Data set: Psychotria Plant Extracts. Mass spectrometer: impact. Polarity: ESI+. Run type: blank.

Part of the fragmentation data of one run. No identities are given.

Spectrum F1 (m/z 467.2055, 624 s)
450.2113 260
449.2363 302
379.1821 312
374.7652 52
356.0896 489
355.0682 718
353.1251 104
337.0760 323
313.7181 260
311.0833 874
301.7881 395
263.1068 125
242.9527 999
216.9828 479
198.9654 864
192.2288 468
167.1082 416
166.9462 500
152.9271 104
141.9547 583

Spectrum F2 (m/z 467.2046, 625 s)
447.2201 191
358.0603 204
357.0667 234
355.0807 999
336.8896 179
336.1447 173
313.1015 210
312.0985 327
311.0881 537
310.0695 204
303.9320 142
295.9730 216
285.7899 197
243.0711 210
242.9538 549
235.9927 136
212.9297 210
209.0212 191
200.9572 197
199.9625 173
198.9665 987
194.9414 216
166.9462 247
132.9880 419
132.9375 240
129.9869 247
116.9974 265
99.1007 314

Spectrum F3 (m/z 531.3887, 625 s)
531.3873 999
527.7412 24
521.8368 45
517.5718 40
511.1486 83
469.0143 47
467.2029 90
459.3065 62
457.2359 19
456.8019 62
444.8051 62
441.1774 75
435.2528 83
410.9336 89
398.9746 70
379.8528 43
355.0797 62
352.0262 23
339.0446 87
337.0649 109
326.0374 30
311.0878 94
241.0645 51
240.7556 41
232.9208 77
188.8961 57
134.9860 32
107.8800 96

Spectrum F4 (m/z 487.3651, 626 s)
470.4680 600
467.7609 690
460.4675 418
453.2484 944
430.6808 690
430.1894 581
419.1729 799
415.1728 418
406.8045 418
402.0894 708
401.1481 618
396.7911 999
383.1688 436
379.0735 91
352.3960 618
337.8437 581
301.1901 327
294.0586 272
292.2117 781
277.8946 981
255.0977 690
249.8607 200
214.1192 727

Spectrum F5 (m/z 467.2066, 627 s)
467.2072 335
415.2582 198
371.1523 187
357.0804 165
356.0763 241
355.0765 533
311.0955 911
304.8002 258
294.1100 203
280.8954 187
259.0996 280
259.0388 165
243.9564 154
242.9500 686
241.8873 198
224.9440 165
218.9221 181
216.9506 192
213.1447 143
200.9546 434
198.9655 999
179.0704 247
176.9302 181
161.9642 269
139.8380 220
118.8692 203
116.9931 192
101.9885 225

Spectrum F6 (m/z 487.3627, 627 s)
487.3578 999
484.0425 99
482.1002 105
419.1690 74
408.6695 90
383.1612 108
381.1613 77
369.8038 136
354.0158 59
284.1807 80
276.1291 74
266.1502 102
266.1275 136
240.9163 37
187.8609 68
166.9591 173
160.9753 105
154.8233 127
140.0193 179
132.8985 133

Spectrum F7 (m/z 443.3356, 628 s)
443.3340 999
360.6828 168
345.1520 109
326.8036 200
274.8145 157
252.2544 18
235.1253 153
228.7540 150
220.9322 131
211.0318 164
184.8965 120
150.9890 139
138.0644 95

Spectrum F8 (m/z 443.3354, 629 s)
443.3321 999
419.1852 289
408.7982 198
403.7075 405
392.2529 91
374.1836 223
365.1642 289
338.6857 239
324.1821 206
276.1092 149
181.0466 124

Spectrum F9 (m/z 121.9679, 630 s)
107.0705 999
106.0655 899

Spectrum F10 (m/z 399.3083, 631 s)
399.3056 999
382.3666 160
370.1635 103
345.8768 144
304.6750 140
295.0971 213
283.2686 152
230.9022 198
200.8670 186
185.7960 103
113.0909 133
104.0510 144

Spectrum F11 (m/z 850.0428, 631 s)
848.1381 379
808.9963 379
808.0037 999
778.7863 421
694.0099 442
668.7000 410
563.9975 358
526.7084 442
428.9312 515
397.8503 368
393.8587 400
379.9148 368
371.1597 526
364.8904 452
339.9394 431
334.8433 421
315.9322 389
311.1744 558
308.9245 484
265.1153 494
259.0995 358
236.2557 389
226.9561 526
177.9826 421
158.9627 400
141.0692 442
134.0182 389
133.9882 379

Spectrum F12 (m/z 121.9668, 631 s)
107.0742 363
106.0653 999
100.0501 409
97.5476 469
